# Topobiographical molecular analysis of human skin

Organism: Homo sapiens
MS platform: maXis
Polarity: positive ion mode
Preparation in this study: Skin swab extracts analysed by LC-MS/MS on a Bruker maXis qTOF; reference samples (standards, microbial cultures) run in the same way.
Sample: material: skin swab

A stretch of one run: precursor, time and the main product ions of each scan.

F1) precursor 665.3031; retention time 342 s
| m/z | rel. int. |
|---|---|
| 181.114 | 5 |
| 185.136 | 6 |
| 192.104 | 6 |
| 196.023 | 7 |
| 211.100 | 6 |
| 239.917 | 6 |
| 255.009 | 6 |
| 257.077 | 7 |
| 259.179 | 5 |
| 302.210 | 5 |
| 315.233 | 5 |
| 327.230 | 5 |
| 337.067 | 8 |
| 337.103 | 63 |
| 338.109 | 26 |
| 351.121 | 100 |
| 352.072 | 6 |
| 352.122 | 23 |
| 353.126 | 10 |
| 354.115 | 6 |
| 355.190 | 6 |
| 360.214 | 6 |
| 364.107 | 7 |
| 365.155 | 6 |
| 396.153 | 6 |
| 437.329 | 6 |
| 530.871 | 7 |
| 620.336 | 7 |

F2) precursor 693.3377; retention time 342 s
| m/z | rel. int. |
|---|---|
| 96.089 | 7 |
| 129.066 | 7 |
| 156.147 | 8 |
| 181.055 | 9 |
| 189.161 | 8 |
| 203.109 | 7 |
| 203.154 | 8 |
| 219.016 | 7 |
| 221.133 | 7 |
| 293.172 | 7 |
| 304.197 | 8 |
| 313.160 | 8 |
| 337.110 | 12 |
| 351.117 | 94 |
| 352.122 | 19 |
| 353.128 | 13 |
| 365.136 | 100 |
| 365.235 | 7 |
| 366.139 | 17 |
| 388.126 | 7 |
| 389.235 | 7 |
| 399.182 | 7 |
| 401.275 | 10 |
| 437.250 | 8 |
| 549.772 | 8 |
| 639.401 | 7 |
| 644.463 | 7 |
| 691.406 | 8 |

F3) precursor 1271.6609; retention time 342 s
| m/z | rel. int. |
|---|---|
| 95.049 | 48 |
| 131.087 | 62 |
| 247.151 | 46 |
| 275.173 | 39 |
| 291.180 | 36 |
| 430.833 | 42 |
| 529.289 | 61 |
| 529.379 | 38 |
| 589.312 | 39 |
| 649.344 | 46 |
| 791.373 | 39 |
| 847.301 | 38 |
| 851.383 | 62 |
| 911.394 | 71 |
| 912.401 | 57 |
| 971.440 | 65 |
| 1031.455 | 68 |
| 1034.450 | 38 |
| 1091.461 | 100 |
| 1092.457 | 87 |
| 1093.495 | 38 |
| 1151.474 | 96 |
| 1152.494 | 83 |
| 1185.511 | 39 |
| 1211.509 | 74 |
| 1212.519 | 72 |
| 1267.579 | 99 |
| 1268.592 | 38 |

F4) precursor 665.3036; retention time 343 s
| m/z | rel. int. |
|---|---|
| 119.085 | 3 |
| 123.046 | 3 |
| 141.039 | 3 |
| 197.118 | 3 |
| 220.097 | 3 |
| 221.148 | 3 |
| 235.153 | 3 |
| 242.109 | 3 |
| 289.212 | 3 |
| 295.176 | 3 |
| 335.218 | 3 |
| 337.104 | 67 |
| 338.109 | 21 |
| 339.118 | 5 |
| 340.236 | 3 |
| 351.120 | 100 |
| 352.126 | 23 |
| 353.077 | 4 |
| 353.125 | 4 |
| 419.201 | 3 |
| 429.221 | 3 |
| 453.253 | 3 |
| 555.202 | 3 |
| 609.204 | 3 |
| 614.407 | 3 |
| 642.919 | 3 |
| 662.367 | 3 |
| 663.406 | 3 |

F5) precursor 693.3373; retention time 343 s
| m/z | rel. int. |
|---|---|
| 137.979 | 5 |
| 163.113 | 5 |
| 164.112 | 7 |
| 181.090 | 5 |
| 184.099 | 5 |
| 187.119 | 6 |
| 199.145 | 5 |
| 283.131 | 5 |
| 298.173 | 6 |
| 337.107 | 7 |
| 346.184 | 5 |
| 349.242 | 7 |
| 351.120 | 77 |
| 352.125 | 20 |
| 353.080 | 5 |
| 365.136 | 100 |
| 366.138 | 28 |
| 367.092 | 9 |
| 367.140 | 13 |
| 381.111 | 5 |
| 420.040 | 5 |
| 433.305 | 5 |
| 486.318 | 11 |
| 495.803 | 6 |
| 537.769 | 6 |
| 599.361 | 6 |
| 617.410 | 5 |
| 674.400 | 9 |

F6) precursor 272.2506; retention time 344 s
| m/z | rel. int. |
|---|---|
| 90.054 | 85 |
| 91.055 | 15 |
| 92.063 | 7 |
| 95.085 | 26 |
| 96.092 | 10 |
| 109.102 | 78 |
| 110.105 | 7 |
| 114.100 | 6 |
| 117.050 | 8 |
| 123.119 | 12 |
| 125.121 | 8 |
| 130.080 | 7 |
| 137.097 | 6 |
| 138.103 | 8 |
| 142.129 | 7 |
| 152.113 | 14 |
| 153.128 | 7 |
| 165.164 | 12 |
| 177.088 | 7 |
| 182.081 | 8 |
| 183.174 | 100 |
| 184.180 | 21 |
| 199.044 | 8 |
| 206.195 | 7 |
| 254.113 | 8 |
| 254.219 | 15 |
| 264.109 | 8 |
| 270.205 | 7 |

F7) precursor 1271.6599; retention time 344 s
| m/z | rel. int. |
|---|---|
| 121.102 | 21 |
| 145.103 | 22 |
| 167.090 | 22 |
| 169.099 | 21 |
| 183.119 | 21 |
| 409.256 | 21 |
| 410.254 | 26 |
| 469.279 | 23 |
| 529.290 | 27 |
| 530.305 | 30 |
| 731.346 | 24 |
| 791.360 | 20 |
| 851.376 | 28 |
| 911.402 | 24 |
| 971.421 | 41 |
| 972.424 | 31 |
| 1031.456 | 56 |
| 1032.446 | 23 |
| 1033.455 | 21 |
| 1091.462 | 62 |
| 1092.471 | 72 |
| 1151.489 | 71 |
| 1152.493 | 44 |
| 1153.492 | 28 |
| 1211.509 | 100 |
| 1212.507 | 47 |
| 1267.575 | 55 |
| 1268.564 | 36 |

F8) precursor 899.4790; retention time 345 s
| m/z | rel. int. |
|---|---|
| 105.067 | 36 |
| 117.072 | 76 |
| 119.085 | 36 |
| 129.069 | 47 |
| 131.083 | 50 |
| 141.067 | 50 |
| 143.083 | 33 |
| 147.120 | 44 |
| 159.116 | 35 |
| 163.112 | 45 |
| 197.136 | 34 |
| 221.134 | 51 |
| 225.068 | 33 |
| 233.135 | 33 |
| 237.166 | 33 |
| 277.191 | 100 |
| 337.215 | 38 |
| 419.219 | 36 |
| 479.250 | 52 |
| 480.246 | 45 |
| 539.262 | 51 |
| 540.262 | 41 |
| 659.298 | 34 |
| 660.324 | 33 |
| 818.381 | 38 |
| 895.430 | 45 |
| 896.443 | 36 |
| 897.572 | 33 |

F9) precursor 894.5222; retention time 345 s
| m/z | rel. int. |
|---|---|
| 91.056 | 40 |
| 97.066 | 27 |
| 107.053 | 29 |
| 117.069 | 36 |
| 119.087 | 43 |
| 129.067 | 37 |
| 131.088 | 37 |
| 142.077 | 40 |
| 145.104 | 37 |
| 155.085 | 50 |
| 161.097 | 33 |
| 181.103 | 38 |
| 185.128 | 33 |
| 193.101 | 41 |
| 207.122 | 43 |
| 211.152 | 34 |
| 223.148 | 41 |
| 235.150 | 40 |
| 277.197 | 66 |
| 289.138 | 33 |
| 338.217 | 41 |
| 457.260 | 49 |
| 517.278 | 31 |
| 518.280 | 35 |
| 758.362 | 34 |
| 817.390 | 100 |
| 818.392 | 56 |
| 819.389 | 50 |

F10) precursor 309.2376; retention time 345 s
| m/z | rel. int. |
|---|---|
| 91.053 | 7 |
| 105.033 | 5 |
| 109.027 | 7 |
| 123.088 | 5 |
| 137.065 | 5 |
| 145.095 | 6 |
| 151.108 | 7 |
| 153.091 | 5 |
| 157.100 | 11 |
| 159.017 | 5 |
| 169.123 | 5 |
| 173.105 | 5 |
| 177.091 | 6 |
| 181.119 | 7 |
| 185.090 | 6 |
| 193.123 | 100 |
| 194.126 | 21 |
| 207.144 | 7 |
| 211.085 | 6 |
| 217.174 | 5 |
| 231.191 | 5 |
| 247.196 | 6 |
| 263.202 | 15 |
| 265.222 | 6 |
| 267.155 | 5 |
| 291.196 | 12 |
| 295.077 | 7 |
| 307.189 | 6 |

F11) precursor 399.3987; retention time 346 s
| m/z | rel. int. |
|---|---|
| 98.963 | 2 |
| 105.031 | 3 |
| 141.074 | 2 |
| 149.064 | 2 |
| 154.967 | 2 |
| 159.115 | 2 |
| 171.099 | 2 |
| 209.149 | 2 |
| 243.106 | 2 |
| 245.223 | 2 |
| 249.210 | 2 |
| 258.178 | 2 |
| 266.139 | 2 |
| 276.136 | 2 |
| 290.163 | 2 |
| 296.294 | 100 |
| 297.296 | 21 |
| 298.305 | 3 |
| 303.186 | 2 |
| 307.197 | 2 |
| 311.147 | 2 |
| 331.180 | 2 |
| 332.150 | 2 |
| 345.287 | 2 |
| 357.179 | 2 |
| 361.266 | 2 |
| 383.239 | 2 |
| 388.228 | 2 |

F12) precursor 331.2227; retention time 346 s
| m/z | rel. int. |
|---|---|
| 105.033 | 31 |
| 105.084 | 4 |
| 106.039 | 5 |
| 109.100 | 3 |
| 116.065 | 6 |
| 127.865 | 4 |
| 130.082 | 5 |
| 133.100 | 3 |
| 149.060 | 100 |
| 150.061 | 10 |
| 161.077 | 3 |
| 209.155 | 3 |
| 210.061 | 3 |
| 214.004 | 3 |
| 219.069 | 3 |
| 222.057 | 4 |
| 231.130 | 3 |
| 239.077 | 4 |
| 244.077 | 4 |
| 247.891 | 3 |
| 258.194 | 3 |
| 261.113 | 3 |
| 290.153 | 4 |
| 294.209 | 3 |
| 295.187 | 4 |
| 313.217 | 4 |
| 318.691 | 4 |
| 329.239 | 3 |

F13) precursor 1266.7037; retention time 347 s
| m/z | rel. int. |
|---|---|
| 105.072 | 31 |
| 171.088 | 26 |
| 195.125 | 20 |
| 197.141 | 22 |
| 206.109 | 20 |
| 210.136 | 38 |
| 219.114 | 27 |
| 233.130 | 20 |
| 261.143 | 21 |
| 275.169 | 22 |
| 288.145 | 20 |
| 310.170 | 21 |
| 341.204 | 20 |
| 356.210 | 22 |
| 365.159 | 21 |
| 409.256 | 38 |
| 427.263 | 23 |
| 765.502 | 22 |
| 911.390 | 27 |
| 912.415 | 23 |
| 1031.454 | 32 |
| 1091.481 | 52 |
| 1092.467 | 23 |
| 1151.487 | 100 |
| 1152.497 | 30 |
| 1211.518 | 64 |
| 1212.475 | 22 |
| 1212.531 | 23 |

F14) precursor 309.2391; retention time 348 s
| m/z | rel. int. |
|---|---|
| 105.032 | 9 |
| 106.039 | 6 |
| 109.028 | 8 |
| 109.102 | 11 |
| 121.061 | 6 |
| 125.099 | 12 |
| 135.080 | 12 |
| 136.119 | 5 |
| 152.119 | 6 |
| 153.092 | 31 |
| 154.094 | 5 |
| 163.077 | 15 |
| 165.092 | 11 |
| 166.093 | 6 |
| 179.104 | 8 |
| 189.109 | 6 |
| 221.116 | 6 |
| 230.059 | 6 |
| 245.192 | 14 |
| 247.195 | 8 |
| 263.199 | 12 |
| 264.204 | 14 |
| 273.183 | 16 |
| 291.195 | 100 |
| 292.198 | 30 |
| 293.193 | 6 |
| 307.092 | 24 |
| 307.190 | 8 |

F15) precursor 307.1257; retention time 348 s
| m/z | rel. int. |
|---|---|
| 97.109 | 6 |
| 105.036 | 10 |
| 109.029 | 5 |
| 109.100 | 9 |
| 110.971 | 5 |
| 125.093 | 5 |
| 135.079 | 6 |
| 151.113 | 7 |
| 153.087 | 9 |
| 163.075 | 40 |
| 164.076 | 16 |
| 165.091 | 19 |
| 177.126 | 10 |
| 191.104 | 6 |
| 193.121 | 5 |
| 203.095 | 5 |
| 215.018 | 5 |
| 227.164 | 5 |
| 237.077 | 5 |
| 245.191 | 11 |
| 263.198 | 12 |
| 271.095 | 6 |
| 273.185 | 7 |
| 275.318 | 5 |
| 287.207 | 5 |
| 291.194 | 100 |
| 292.201 | 9 |
| 305.151 | 6 |

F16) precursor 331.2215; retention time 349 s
| m/z | rel. int. |
|---|---|
| 105.034 | 34 |
| 109.064 | 4 |
| 147.942 | 3 |
| 149.059 | 100 |
| 150.064 | 17 |
| 163.071 | 3 |
| 168.865 | 3 |
| 193.996 | 3 |
| 199.083 | 3 |
| 206.784 | 3 |
| 206.818 | 4 |
| 207.144 | 3 |
| 209.114 | 3 |
| 211.140 | 4 |
| 219.183 | 3 |
| 236.215 | 3 |
| 247.121 | 3 |
| 250.219 | 3 |
| 255.121 | 4 |
| 257.234 | 4 |
| 277.194 | 4 |
| 282.687 | 5 |
| 289.146 | 5 |
| 290.155 | 3 |
| 293.158 | 3 |
| 293.229 | 3 |
| 313.160 | 3 |
| 313.248 | 3 |

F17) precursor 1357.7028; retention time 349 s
| m/z | rel. int. |
|---|---|
| 179.082 | 24 |
| 185.093 | 15 |
| 255.140 | 18 |
| 282.102 | 16 |
| 615.335 | 18 |
| 675.351 | 17 |
| 735.366 | 16 |
| 937.412 | 24 |
| 997.439 | 16 |
| 998.429 | 18 |
| 1057.463 | 31 |
| 1117.487 | 34 |
| 1118.477 | 33 |
| 1177.499 | 55 |
| 1178.519 | 23 |
| 1179.493 | 19 |
| 1237.525 | 100 |
| 1238.540 | 42 |
| 1239.522 | 41 |
| 1240.552 | 18 |
| 1297.542 | 68 |
| 1298.560 | 76 |
| 1299.543 | 36 |
| 1301.534 | 18 |
| 1353.590 | 16 |
| 1353.645 | 16 |
| 1354.609 | 24 |
| 1355.670 | 20 |

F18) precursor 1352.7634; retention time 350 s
| m/z | rel. int. |
|---|---|
| 181.103 | 22 |
| 185.095 | 21 |
| 197.091 | 21 |
| 201.130 | 22 |
| 217.106 | 32 |
| 219.111 | 42 |
| 256.115 | 23 |
| 261.129 | 22 |
| 275.153 | 22 |
| 283.145 | 21 |
| 285.159 | 22 |
| 325.194 | 27 |
| 340.181 | 25 |
| 435.258 | 39 |
| 495.286 | 28 |
| 496.303 | 23 |
| 615.331 | 28 |
| 675.354 | 52 |
| 676.352 | 22 |
| 997.433 | 37 |
| 1057.469 | 22 |
| 1117.496 | 35 |
| 1177.494 | 54 |
| 1237.522 | 61 |
| 1238.534 | 51 |
| 1239.514 | 28 |
| 1297.529 | 100 |
| 1298.565 | 32 |

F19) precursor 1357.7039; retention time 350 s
| m/z | rel. int. |
|---|---|
| 149.105 | 18 |
| 183.117 | 23 |
| 209.114 | 15 |
| 221.145 | 14 |
| 269.157 | 27 |
| 325.195 | 21 |
| 555.303 | 25 |
| 615.323 | 15 |
| 675.364 | 21 |
| 937.419 | 24 |
| 997.443 | 18 |
| 1035.511 | 18 |
| 1057.457 | 28 |
| 1058.455 | 31 |
| 1117.482 | 37 |
| 1118.477 | 18 |
| 1120.522 | 17 |
| 1177.499 | 48 |
| 1178.504 | 23 |
| 1179.533 | 21 |
| 1237.516 | 100 |
| 1238.528 | 65 |
| 1239.536 | 21 |
| 1297.548 | 75 |
| 1298.554 | 69 |
| 1299.562 | 42 |
| 1352.593 | 16 |
| 1353.599 | 29 |

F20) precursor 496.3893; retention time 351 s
| m/z | rel. int. |
|---|---|
| 104.109 | 100 |
| 119.963 | 46 |
| 131.093 | 45 |
| 155.133 | 43 |
| 184.075 | 82 |
| 185.076 | 46 |
| 194.063 | 39 |
| 196.045 | 43 |
| 209.048 | 48 |
| 225.137 | 39 |
| 249.126 | 41 |
| 261.107 | 93 |
| 262.122 | 63 |
| 267.163 | 41 |
| 345.175 | 39 |
| 359.192 | 48 |
| 361.199 | 41 |
| 369.228 | 39 |
| 373.050 | 41 |
| 378.724 | 48 |
| 394.173 | 39 |
| 413.291 | 39 |
| 461.323 | 45 |
| 470.256 | 48 |
| 479.325 | 91 |
| 483.288 | 48 |
| 493.305 | 57 |
| 494.275 | 61 |

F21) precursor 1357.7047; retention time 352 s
| m/z | rel. int. |
|---|---|
| 157.100 | 20 |
| 171.112 | 15 |
| 181.098 | 18 |
| 201.133 | 15 |
| 207.113 | 35 |
| 307.159 | 26 |
| 617.326 | 18 |
| 675.348 | 19 |
| 736.366 | 18 |
| 877.391 | 17 |
| 937.403 | 17 |
| 997.439 | 35 |
| 1057.451 | 23 |
| 1117.496 | 23 |
| 1118.479 | 24 |
| 1177.493 | 52 |
| 1178.505 | 24 |
| 1237.525 | 53 |
| 1238.537 | 45 |
| 1239.538 | 22 |
| 1240.518 | 17 |
| 1297.549 | 100 |
| 1298.538 | 95 |
| 1299.568 | 38 |
| 1352.630 | 20 |
| 1353.614 | 32 |
| 1354.605 | 24 |
| 1355.628 | 28 |

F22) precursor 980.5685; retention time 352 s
| m/z | rel. int. |
|---|---|
| 117.069 | 56 |
| 121.100 | 32 |
| 141.067 | 32 |
| 155.087 | 38 |
| 157.100 | 45 |
| 159.122 | 45 |
| 167.087 | 31 |
| 171.110 | 25 |
| 179.083 | 26 |
| 181.102 | 35 |
| 195.120 | 37 |
| 203.103 | 34 |
| 206.105 | 27 |
| 233.133 | 37 |
| 243.134 | 28 |
| 247.147 | 29 |
| 248.150 | 41 |
| 249.162 | 33 |
| 363.232 | 36 |
| 423.254 | 35 |
| 505.256 | 25 |
| 543.297 | 35 |
| 565.279 | 55 |
| 625.302 | 43 |
| 663.333 | 36 |
| 784.383 | 28 |
| 844.407 | 29 |
| 903.429 | 100 |

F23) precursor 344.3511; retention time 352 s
| m/z | rel. int. |
|---|---|
| 105.033 | 48 |
| 106.038 | 8 |
| 106.085 | 8 |
| 149.056 | 7 |
| 163.075 | 100 |
| 164.079 | 14 |
| 170.095 | 8 |
| 183.140 | 6 |
| 199.147 | 6 |
| 283.028 | 8 |
| 283.266 | 13 |
| 293.171 | 7 |
| 311.231 | 6 |
| 316.961 | 6 |
| 323.912 | 7 |
| 324.155 | 7 |
| 331.202 | 7 |

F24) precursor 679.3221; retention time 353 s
| m/z | rel. int. |
|---|---|
| 163.078 | 3 |
| 163.115 | 3 |
| 179.067 | 3 |
| 205.773 | 3 |
| 282.864 | 3 |
| 330.175 | 3 |
| 335.186 | 4 |
| 337.105 | 54 |
| 337.201 | 3 |
| 338.111 | 12 |
| 351.248 | 3 |
| 365.090 | 4 |
| 365.136 | 100 |
| 366.139 | 20 |
| 388.200 | 3 |
| 398.200 | 6 |
| 401.255 | 3 |
| 406.232 | 3 |
| 410.338 | 3 |
| 452.234 | 3 |
| 456.217 | 3 |
| 466.217 | 3 |
| 496.778 | 3 |
| 506.915 | 3 |
| 536.622 | 3 |
| 557.280 | 3 |
| 621.371 | 3 |
| 628.364 | 3 |

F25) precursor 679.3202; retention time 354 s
| m/z | rel. int. |
|---|---|
| 141.110 | 3 |
| 229.040 | 3 |
| 241.080 | 3 |
| 275.150 | 3 |
| 288.165 | 4 |
| 313.041 | 3 |
| 321.177 | 5 |
| 337.105 | 90 |
| 337.199 | 5 |
| 338.108 | 18 |
| 338.353 | 3 |
| 339.108 | 4 |
| 345.157 | 3 |
| 351.189 | 3 |
| 360.191 | 3 |
| 363.447 | 3 |
| 365.079 | 3 |
| 365.136 | 100 |
| 366.138 | 27 |
| 367.142 | 4 |
| 379.142 | 3 |
| 491.329 | 3 |
| 556.778 | 3 |
| 623.418 | 3 |
| 676.422 | 3 |
| 677.322 | 5 |
| 677.390 | 3 |
| 677.431 | 5 |

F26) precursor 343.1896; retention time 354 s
| m/z | rel. int. |
|---|---|
| 98.973 | 3 |
| 105.033 | 54 |
| 106.038 | 12 |
| 107.038 | 3 |
| 135.008 | 3 |
| 135.044 | 3 |
| 155.103 | 2 |
| 158.016 | 2 |
| 159.115 | 3 |
| 163.076 | 100 |
| 164.078 | 16 |
| 179.853 | 3 |
| 199.055 | 3 |
| 211.164 | 2 |
| 239.998 | 2 |
| 253.187 | 2 |
| 261.110 | 4 |
| 325.172 | 3 |
| 336.214 | 2 |
| 338.214 | 2 |
| 341.213 | 2 |

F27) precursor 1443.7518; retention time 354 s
| m/z | rel. int. |
|---|---|
| 135.084 | 23 |
| 171.120 | 23 |
| 206.104 | 23 |
| 227.161 | 23 |
| 275.196 | 23 |
| 394.280 | 24 |
| 415.181 | 26 |
| 429.234 | 31 |
| 521.308 | 44 |
| 523.317 | 23 |
| 553.322 | 24 |
| 581.318 | 39 |
| 840.446 | 25 |
| 905.408 | 24 |
| 933.270 | 25 |
| 1023.480 | 29 |
| 1143.482 | 25 |
| 1263.540 | 82 |
| 1264.523 | 28 |
| 1323.534 | 87 |
| 1323.566 | 60 |
| 1323.583 | 57 |
| 1324.562 | 42 |
| 1326.601 | 25 |
| 1383.574 | 100 |
| 1384.583 | 88 |
| 1385.579 | 43 |
| 1440.665 | 28 |

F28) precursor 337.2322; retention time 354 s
| m/z | rel. int. |
|---|---|
| 105.037 | 59 |
| 119.076 | 62 |
| 122.058 | 66 |
| 133.072 | 72 |
| 143.091 | 100 |
| 151.076 | 59 |
| 164.079 | 72 |
| 191.003 | 75 |
| 191.174 | 72 |
| 195.123 | 53 |
| 218.869 | 87 |
| 223.062 | 59 |
| 228.133 | 62 |
| 263.157 | 62 |
| 281.138 | 81 |
| 313.389 | 59 |
| 317.202 | 69 |
| 321.248 | 59 |
| 335.218 | 59 |

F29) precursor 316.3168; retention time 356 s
| m/z | rel. int. |
|---|---|
| 100.875 | 9 |
| 105.034 | 39 |
| 106.038 | 14 |
| 106.087 | 81 |
| 107.099 | 6 |
| 133.906 | 7 |
| 139.076 | 8 |
| 142.084 | 6 |
| 149.059 | 100 |
| 150.064 | 8 |
| 163.072 | 6 |
| 167.077 | 7 |
| 185.079 | 8 |
| 186.128 | 7 |
| 211.202 | 6 |
| 255.231 | 24 |
| 257.240 | 7 |
| 261.222 | 6 |
| 298.274 | 13 |
| 299.280 | 8 |
| 314.292 | 5 |

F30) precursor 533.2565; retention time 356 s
| m/z | rel. int. |
|---|---|
| 105.034 | 14 |
| 106.037 | 2 |
| 160.991 | 1 |
| 163.075 | 13 |
| 164.079 | 2 |
| 179.001 | 4 |
| 197.011 | 2 |
| 218.075 | 1 |
| 295.088 | 1 |
| 323.056 | 1 |
| 341.070 | 1 |
| 359.082 | 2 |
| 360.078 | 1 |
| 362.128 | 100 |
| 363.131 | 15 |
| 364.121 | 2 |
| 365.136 | 2 |
| 381.101 | 3 |
| 399.111 | 4 |
| 400.113 | 2 |
| 503.138 | 22 |
| 504.142 | 8 |
| 505.146 | 3 |
| 521.148 | 3 |
| 531.366 | 2 |

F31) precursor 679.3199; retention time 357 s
| m/z | rel. int. |
|---|---|
| 98.975 | 2 |
| 135.087 | 1 |
| 149.096 | 2 |
| 164.101 | 2 |
| 165.132 | 2 |
| 176.208 | 1 |
| 195.111 | 1 |
| 211.137 | 2 |
| 279.161 | 2 |
| 295.153 | 2 |
| 321.183 | 1 |
| 330.196 | 2 |
| 337.104 | 100 |
| 338.108 | 23 |
| 338.148 | 1 |
| 339.109 | 3 |
| 365.136 | 66 |
| 366.140 | 19 |
| 367.134 | 2 |
| 419.278 | 2 |
| 419.902 | 2 |
| 428.200 | 2 |
| 428.299 | 1 |
| 441.208 | 3 |
| 463.251 | 2 |
| 467.217 | 1 |
| 601.368 | 2 |
| 677.468 | 2 |

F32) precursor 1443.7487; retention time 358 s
| m/z | rel. int. |
|---|---|
| 190.079 | 23 |
| 237.156 | 24 |
| 315.166 | 26 |
| 363.212 | 26 |
| 365.139 | 38 |
| 521.272 | 24 |
| 583.335 | 41 |
| 631.328 | 24 |
| 720.382 | 31 |
| 763.403 | 31 |
| 822.415 | 26 |
| 853.790 | 31 |
| 1083.493 | 37 |
| 1143.524 | 30 |
| 1203.508 | 31 |
| 1263.539 | 50 |
| 1264.539 | 44 |
| 1265.515 | 30 |
| 1323.549 | 100 |
| 1324.556 | 52 |
| 1325.554 | 28 |
| 1327.555 | 37 |
| 1357.563 | 28 |
| 1383.571 | 66 |
| 1384.588 | 78 |
| 1385.599 | 52 |
| 1387.588 | 31 |
| 1441.582 | 34 |

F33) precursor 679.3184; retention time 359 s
| m/z | rel. int. |
|---|---|
| 127.075 | 3 |
| 131.084 | 3 |
| 189.126 | 3 |
| 207.115 | 3 |
| 287.305 | 3 |
| 291.160 | 3 |
| 321.176 | 3 |
| 333.217 | 3 |
| 334.986 | 3 |
| 335.233 | 3 |
| 337.106 | 87 |
| 338.108 | 16 |
| 351.684 | 3 |
| 365.135 | 100 |
| 365.254 | 3 |
| 366.137 | 22 |
| 367.147 | 6 |
| 369.878 | 3 |
| 390.315 | 3 |
| 441.714 | 5 |
| 453.161 | 3 |
| 469.313 | 3 |
| 471.724 | 3 |
| 479.219 | 3 |
| 483.271 | 3 |
| 502.252 | 3 |
| 676.933 | 3 |
| 677.431 | 3 |

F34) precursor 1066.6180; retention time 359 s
| m/z | rel. int. |
|---|---|
| 105.069 | 34 |
| 129.068 | 27 |
| 131.084 | 41 |
| 142.072 | 29 |
| 149.108 | 28 |
| 184.112 | 27 |
| 193.103 | 43 |
| 196.129 | 28 |
| 197.133 | 29 |
| 221.137 | 45 |
| 235.145 | 35 |
| 245.131 | 36 |
| 247.154 | 27 |
| 263.179 | 34 |
| 273.159 | 31 |
| 329.235 | 55 |
| 389.245 | 85 |
| 390.251 | 32 |
| 449.273 | 28 |
| 515.253 | 27 |
| 534.225 | 36 |
| 607.329 | 28 |
| 749.362 | 39 |
| 771.363 | 100 |
| 891.388 | 64 |
| 951.415 | 33 |
| 989.467 | 44 |
| 990.455 | 28 |

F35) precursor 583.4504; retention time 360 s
| m/z | rel. int. |
|---|---|
| 121.066 | 75 |
| 133.084 | 54 |
| 149.098 | 40 |
| 150.066 | 36 |
| 177.111 | 36 |
| 199.134 | 43 |
| 209.120 | 36 |
| 233.187 | 100 |
| 268.160 | 40 |
| 270.075 | 40 |
| 273.207 | 38 |
| 277.215 | 46 |
| 302.100 | 59 |
| 325.194 | 40 |
| 334.132 | 49 |
| 335.192 | 41 |
| 338.104 | 87 |
| 347.206 | 36 |
| 366.138 | 36 |
| 405.171 | 44 |
| 489.238 | 38 |
| 496.257 | 49 |
| 545.780 | 51 |
| 549.423 | 40 |
| 574.884 | 40 |
| 575.385 | 71 |
| 577.349 | 40 |
| 577.869 | 71 |

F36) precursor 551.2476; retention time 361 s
| m/z | rel. int. |
|---|---|
| 105.033 | 34 |
| 106.036 | 4 |
| 118.074 | 2 |
| 149.059 | 100 |
| 150.063 | 9 |
| 174.067 | 2 |
| 187.966 | 2 |
| 193.086 | 39 |
| 194.090 | 9 |
| 212.095 | 2 |
| 222.143 | 2 |
| 243.146 | 2 |
| 275.215 | 2 |
| 278.126 | 2 |
| 291.194 | 2 |
| 321.162 | 2 |
| 340.078 | 3 |
| 341.102 | 12 |
| 342.106 | 6 |
| 373.196 | 2 |
| 385.130 | 7 |
| 386.126 | 3 |
| 395.293 | 2 |
| 497.780 | 2 |
| 519.304 | 2 |
| 521.308 | 2 |
| 526.975 | 2 |
| 549.323 | 3 |

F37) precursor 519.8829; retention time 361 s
| m/z | rel. int. |
|---|---|
| 121.063 | 19 |
| 147.083 | 19 |
| 232.223 | 10 |
| 233.190 | 15 |
| 240.112 | 12 |
| 262.116 | 10 |
| 277.214 | 25 |
| 280.944 | 13 |
| 316.282 | 11 |
| 331.708 | 10 |
| 343.695 | 12 |
| 357.239 | 13 |
| 451.240 | 10 |
| 452.778 | 21 |
| 453.273 | 12 |
| 453.393 | 11 |
| 455.753 | 28 |
| 476.277 | 11 |
| 500.209 | 12 |
| 508.839 | 53 |
| 509.338 | 31 |
| 509.836 | 17 |
| 511.319 | 16 |
| 511.821 | 17 |
| 512.814 | 11 |
| 517.352 | 100 |
| 517.851 | 43 |
| 518.348 | 30 |

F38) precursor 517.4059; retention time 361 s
| m/z | rel. int. |
|---|---|
| 121.065 | 31 |
| 131.073 | 18 |
| 133.086 | 29 |
| 144.075 | 23 |
| 165.127 | 20 |
| 213.060 | 19 |
| 227.170 | 19 |
| 230.086 | 20 |
| 233.190 | 44 |
| 261.109 | 34 |
| 264.177 | 19 |
| 311.691 | 20 |
| 345.737 | 20 |
| 375.209 | 19 |
| 410.221 | 19 |
| 431.292 | 23 |
| 433.309 | 20 |
| 452.778 | 27 |
| 453.285 | 31 |
| 456.774 | 20 |
| 508.836 | 100 |
| 509.016 | 19 |
| 509.341 | 93 |
| 509.837 | 55 |
| 510.251 | 19 |
| 511.320 | 64 |
| 514.350 | 23 |
| 515.250 | 21 |

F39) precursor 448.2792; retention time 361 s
| m/z | rel. int. |
|---|---|
| 101.944 | 9 |
| 105.033 | 50 |
| 109.102 | 8 |
| 111.077 | 9 |
| 149.059 | 60 |
| 150.061 | 8 |
| 155.095 | 10 |
| 163.074 | 100 |
| 164.080 | 15 |
| 165.091 | 13 |
| 177.113 | 9 |
| 211.132 | 8 |
| 233.192 | 13 |
| 243.162 | 13 |
| 271.210 | 7 |
| 275.232 | 7 |
| 278.226 | 13 |
| 287.147 | 13 |
| 294.221 | 9 |
| 295.074 | 13 |
| 295.703 | 8 |
| 306.181 | 8 |
| 327.226 | 7 |
| 365.318 | 8 |
| 366.170 | 8 |
| 367.122 | 8 |
| 367.747 | 7 |
| 368.159 | 9 |

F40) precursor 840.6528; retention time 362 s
| m/z | rel. int. |
|---|---|
| 106.087 | 21 |
| 121.064 | 40 |
| 123.082 | 22 |
| 149.057 | 25 |
| 149.097 | 40 |
| 159.115 | 23 |
| 163.111 | 23 |
| 175.152 | 21 |
| 226.137 | 21 |
| 227.133 | 21 |
| 233.192 | 65 |
| 238.147 | 23 |
| 244.164 | 25 |
| 265.163 | 21 |
| 295.221 | 24 |
| 319.230 | 27 |
| 327.226 | 28 |
| 359.859 | 21 |
| 369.205 | 21 |
| 390.994 | 21 |
| 495.248 | 22 |
| 497.336 | 36 |
| 552.161 | 22 |
| 603.179 | 22 |
| 661.206 | 23 |
| 680.677 | 22 |
| 688.381 | 25 |
| 823.546 | 100 |

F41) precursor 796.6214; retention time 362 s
| m/z | rel. int. |
|---|---|
| 111.111 | 17 |
| 113.064 | 21 |
| 119.046 | 29 |
| 121.076 | 18 |
| 131.075 | 18 |
| 159.080 | 20 |
| 163.114 | 25 |
| 221.150 | 18 |
| 233.188 | 100 |
| 234.195 | 29 |
| 245.069 | 18 |
| 245.144 | 18 |
| 247.203 | 20 |
| 263.146 | 20 |
| 291.170 | 22 |
| 311.204 | 20 |
| 365.143 | 18 |
| 418.103 | 18 |
| 453.245 | 19 |
| 459.105 | 18 |
| 479.245 | 19 |
| 539.305 | 20 |
| 557.777 | 19 |
| 729.394 | 38 |
| 779.521 | 56 |
| 780.517 | 39 |
| 781.514 | 22 |
| 781.671 | 23 |

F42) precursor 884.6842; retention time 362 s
| m/z | rel. int. |
|---|---|
| 121.065 | 56 |
| 147.124 | 64 |
| 150.139 | 69 |
| 156.077 | 79 |
| 233.192 | 100 |
| 234.203 | 56 |
| 265.040 | 62 |
| 267.061 | 59 |
| 275.031 | 54 |
| 277.217 | 64 |
| 297.051 | 59 |
| 395.165 | 54 |
| 405.243 | 54 |
| 407.215 | 54 |
| 425.223 | 62 |
| 426.856 | 56 |
| 508.725 | 56 |
| 539.296 | 62 |
| 581.348 | 59 |
| 597.280 | 56 |
| 627.362 | 56 |
| 639.944 | 62 |
| 673.342 | 59 |
| 673.445 | 56 |
| 740.927 | 59 |
| 773.318 | 56 |
| 867.567 | 79 |
| 875.584 | 62 |

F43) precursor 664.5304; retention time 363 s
| m/z | rel. int. |
|---|---|
| 102.073 | 16 |
| 105.034 | 25 |
| 121.064 | 31 |
| 133.084 | 18 |
| 149.093 | 15 |
| 155.140 | 16 |
| 163.072 | 31 |
| 177.118 | 16 |
| 229.137 | 15 |
| 233.192 | 23 |
| 245.141 | 17 |
| 251.018 | 18 |
| 263.092 | 21 |
| 278.159 | 16 |
| 293.127 | 15 |
| 317.210 | 15 |
| 341.160 | 16 |
| 362.125 | 25 |
| 365.133 | 26 |
| 366.135 | 25 |
| 385.129 | 18 |
| 427.093 | 18 |
| 457.658 | 21 |
| 535.307 | 23 |
| 597.309 | 16 |
| 647.439 | 100 |
| 648.433 | 52 |
| 649.458 | 33 |

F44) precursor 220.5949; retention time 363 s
| m/z | rel. int. |
|---|---|
| 105.033 | 60 |
| 107.044 | 8 |
| 130.982 | 8 |
| 133.102 | 8 |
| 135.119 | 7 |
| 146.074 | 8 |
| 160.988 | 37 |
| 161.096 | 14 |
| 163.073 | 20 |
| 169.993 | 7 |
| 179.001 | 12 |
| 180.008 | 12 |
| 183.999 | 7 |
| 191.017 | 5 |
| 197.010 | 18 |
| 200.061 | 22 |
| 201.001 | 7 |
| 209.017 | 7 |
| 209.064 | 100 |
| 210.068 | 9 |
| 211.065 | 9 |
| 215.022 | 23 |
| 216.027 | 17 |
| 218.072 | 45 |
| 219.018 | 8 |
| 219.068 | 15 |

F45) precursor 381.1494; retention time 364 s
| m/z | rel. int. |
|---|---|
| 105.033 | 100 |
| 106.036 | 11 |
| 141.074 | 9 |
| 143.107 | 7 |
| 150.985 | 11 |
| 154.069 | 8 |
| 163.074 | 55 |
| 168.995 | 11 |
| 181.967 | 7 |
| 181.987 | 7 |
| 199.142 | 8 |
| 226.005 | 9 |
| 229.982 | 11 |
| 235.000 | 10 |
| 244.016 | 7 |
| 252.005 | 11 |
| 256.011 | 10 |
| 270.018 | 11 |
| 271.154 | 8 |
| 297.992 | 8 |
| 306.184 | 9 |
| 310.050 | 35 |
| 311.102 | 7 |
| 316.000 | 11 |
| 328.056 | 12 |
| 335.017 | 7 |
| 339.019 | 7 |
| 357.046 | 10 |

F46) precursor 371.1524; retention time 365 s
| m/z | rel. int. |
|---|---|
| 105.033 | 100 |
| 106.037 | 10 |
| 145.070 | 3 |
| 149.983 | 3 |
| 163.076 | 87 |
| 164.077 | 12 |
| 204.969 | 3 |
| 212.982 | 4 |
| 220.968 | 3 |
| 221.010 | 4 |
| 225.999 | 4 |
| 229.009 | 3 |
| 234.008 | 3 |
| 235.002 | 5 |
| 237.011 | 5 |
| 253.014 | 5 |
| 257.010 | 4 |
| 262.989 | 5 |
| 293.028 | 5 |
| 295.049 | 5 |
| 299.016 | 3 |
| 309.098 | 12 |
| 310.097 | 6 |
| 311.058 | 6 |
| 313.060 | 6 |
| 315.057 | 5 |
| 368.147 | 3 |
| 369.115 | 5 |

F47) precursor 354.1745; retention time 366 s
| m/z | rel. int. |
|---|---|
| 75.102 | 10 |
| 91.055 | 10 |
| 105.033 | 100 |
| 145.065 | 10 |
| 161.135 | 12 |
| 163.024 | 11 |
| 163.076 | 60 |
| 163.138 | 10 |
| 164.073 | 18 |
| 173.126 | 10 |
| 175.083 | 10 |
| 181.032 | 11 |
| 199.043 | 9 |
| 203.049 | 10 |
| 213.179 | 14 |
| 221.070 | 12 |
| 221.121 | 10 |
| 227.137 | 15 |
| 241.073 | 10 |
| 263.091 | 9 |
| 281.103 | 15 |
| 293.122 | 11 |
| 296.294 | 10 |
| 337.264 | 14 |
| 343.095 | 11 |
| 351.211 | 10 |

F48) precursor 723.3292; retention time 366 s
| m/z | rel. int. |
|---|---|
| 102.965 | 2 |
| 105.031 | 3 |
| 125.097 | 2 |
| 151.083 | 2 |
| 152.011 | 2 |
| 159.080 | 2 |
| 160.987 | 2 |
| 209.132 | 2 |
| 227.128 | 2 |
| 232.129 | 2 |
| 269.170 | 2 |
| 291.129 | 2 |
| 292.209 | 2 |
| 302.068 | 2 |
| 316.069 | 2 |
| 362.144 | 2 |
| 366.145 | 3 |
| 376.175 | 2 |
| 378.210 | 2 |
| 379.152 | 2 |
| 381.109 | 100 |
| 382.113 | 31 |
| 383.111 | 12 |
| 384.110 | 4 |
| 415.229 | 2 |
| 481.232 | 2 |
| 515.071 | 2 |
| 551.302 | 3 |

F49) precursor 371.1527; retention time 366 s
| m/z | rel. int. |
|---|---|
| 105.034 | 77 |
| 106.036 | 4 |
| 123.117 | 7 |
| 131.089 | 4 |
| 163.076 | 100 |
| 164.077 | 12 |
| 164.991 | 6 |
| 166.993 | 5 |
| 245.004 | 5 |
| 249.082 | 4 |
| 253.017 | 7 |
| 254.013 | 4 |
| 255.023 | 4 |
| 263.000 | 5 |
| 283.266 | 5 |
| 293.046 | 4 |
| 295.046 | 6 |
| 297.045 | 5 |
| 309.096 | 4 |
| 310.086 | 4 |
| 331.060 | 4 |
| 353.264 | 6 |
| 354.272 | 4 |
| 356.079 | 4 |
| 358.224 | 4 |
| 368.147 | 4 |
| 369.112 | 7 |
| 369.141 | 6 |

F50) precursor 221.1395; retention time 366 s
| m/z | rel. int. |
|---|---|
| 105.032 | 100 |
| 106.035 | 17 |
| 117.002 | 7 |
| 150.984 | 6 |
| 160.992 | 24 |
| 161.999 | 6 |
| 163.073 | 25 |
| 165.999 | 6 |
| 166.099 | 9 |
| 179.001 | 18 |
| 191.055 | 8 |
| 197.012 | 30 |
| 198.018 | 7 |
| 201.071 | 6 |
| 209.025 | 4 |
| 209.061 | 17 |
| 212.985 | 6 |
| 215.022 | 26 |

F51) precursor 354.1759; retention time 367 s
| m/z | rel. int. |
|---|---|
| 105.034 | 100 |
| 106.039 | 32 |
| 163.021 | 21 |
| 163.076 | 91 |
| 164.075 | 26 |
| 181.042 | 15 |
| 199.052 | 15 |
| 221.071 | 18 |
| 281.111 | 17 |
| 283.108 | 15 |
| 293.120 | 19 |
| 294.125 | 17 |
